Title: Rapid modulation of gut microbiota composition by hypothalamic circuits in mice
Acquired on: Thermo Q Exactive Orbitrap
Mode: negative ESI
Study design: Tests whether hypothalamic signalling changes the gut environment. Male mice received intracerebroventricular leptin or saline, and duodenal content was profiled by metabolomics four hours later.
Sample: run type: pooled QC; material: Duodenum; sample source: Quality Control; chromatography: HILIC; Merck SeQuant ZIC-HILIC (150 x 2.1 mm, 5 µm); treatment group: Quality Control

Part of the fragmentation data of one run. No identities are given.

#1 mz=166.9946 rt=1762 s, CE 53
57.0525,12|68.9958,100|136.0549,14

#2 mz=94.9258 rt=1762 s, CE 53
67.7388,39|91.9894,100|91.9943,50|
94.9257,84

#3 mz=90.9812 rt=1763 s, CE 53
55.7964,100|61.2833,99|84.2213,94

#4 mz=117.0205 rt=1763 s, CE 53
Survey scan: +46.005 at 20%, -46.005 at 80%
73.0299,56|91.9928,14|99.9268,100|
99.9326,17

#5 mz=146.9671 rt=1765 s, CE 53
61.9884,100

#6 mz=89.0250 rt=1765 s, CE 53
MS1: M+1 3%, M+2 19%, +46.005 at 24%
75.2348,7|85.8234,7|89.0251,100

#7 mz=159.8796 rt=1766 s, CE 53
54.0240,19|61.9884,100|73.0146,17|
77.0705,17|91.9909,28|141.8696,76|
159.8800,52

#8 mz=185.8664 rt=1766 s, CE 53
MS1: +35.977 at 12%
61.9882,100|91.9924,27|126.1044,12|
139.8740,60|157.8846,24

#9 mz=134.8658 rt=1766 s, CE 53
65.0148,14|91.9881,7|91.9936,13|
92.0268,32|134.8666,100

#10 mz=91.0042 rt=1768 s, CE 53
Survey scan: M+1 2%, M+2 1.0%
59.5146,100|62.9519,96|68.5380,95|
82.7875,99

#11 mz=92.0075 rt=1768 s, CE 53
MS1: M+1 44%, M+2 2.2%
57.2867,84|60.3620,94|62.2263,100|
67.7077,91|87.2843,86

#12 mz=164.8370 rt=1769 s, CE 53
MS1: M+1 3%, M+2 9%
61.9883,23|78.9994,8|115.9422,7|
145.1825,9|164.8377,100

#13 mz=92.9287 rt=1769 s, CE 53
60.9153,19|64.0068,39|64.0598,19|
65.0146,100|65.9986,21|92.9290,72

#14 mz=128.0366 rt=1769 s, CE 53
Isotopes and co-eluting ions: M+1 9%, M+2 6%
71.7587,41|90.1749,41|91.9922,55|
106.0097,41|112.8351,41|128.0366,100

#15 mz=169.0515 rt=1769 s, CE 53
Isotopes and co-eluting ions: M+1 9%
50.2606,54|53.6487,62|56.8422,59|
61.9881,75|71.2024,59|95.9561,69|
122.8956,100

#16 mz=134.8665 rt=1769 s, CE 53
58.8986,7|59.0588,8|65.0144,14|
92.0262,25|134.8668,100

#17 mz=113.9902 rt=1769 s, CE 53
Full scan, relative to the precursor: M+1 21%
57.9793,24|67.0983,29|68.9959,90|
69.9994,100|87.0900,28|88.8929,27|
91.9889,53|91.9937,45|101.8792,28

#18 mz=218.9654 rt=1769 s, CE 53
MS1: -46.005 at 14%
55.0478,6|61.9883,100|63.9926,7|
68.9959,44|72.0667,6|91.0266,7|
154.9484,18|172.8839,7|179.8272,7

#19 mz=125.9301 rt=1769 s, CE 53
83.9506,33|86.9227,35|91.9815,35|
125.9306,100

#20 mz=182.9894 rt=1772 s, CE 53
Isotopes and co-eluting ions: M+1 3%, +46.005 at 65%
68.9958,100|112.9869,26

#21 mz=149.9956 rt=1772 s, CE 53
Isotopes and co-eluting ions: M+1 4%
77.9948,14|104.8878,18|106.0064,54|
149.9965,100

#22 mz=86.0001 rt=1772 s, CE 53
50.3706,5|57.1856,4|75.5280,4|
86.0002,100

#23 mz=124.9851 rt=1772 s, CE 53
61.9883,100|86.0666,3|91.9919,6|
96.9611,5

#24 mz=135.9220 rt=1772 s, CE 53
56.6363,6|57.8068,6|61.9883,100|
72.6907,6|91.9896,12|94.4355,6

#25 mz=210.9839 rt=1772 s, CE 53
68.9959,100|91.9899,78|94.0465,67|
121.1149,70|125.8601,62|175.1305,68|
186.0223,63|188.9001,69

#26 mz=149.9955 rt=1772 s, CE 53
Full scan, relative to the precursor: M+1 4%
75.1284,97|92.2944,96|101.8619,93|
127.5146,100

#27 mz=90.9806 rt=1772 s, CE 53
58.0877,93|61.9772,73|65.0146,88|
66.9035,73|72.0467,100|72.9855,87|
74.0337,72

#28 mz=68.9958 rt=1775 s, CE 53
59.3851,100

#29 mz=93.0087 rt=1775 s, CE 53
56.9639,14|65.0145,100|65.9988,17|
82.0593,17|93.0105,98

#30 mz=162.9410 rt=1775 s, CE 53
61.9883,100|64.8909,2|117.0214,2|
118.9938,3|119.0530,2
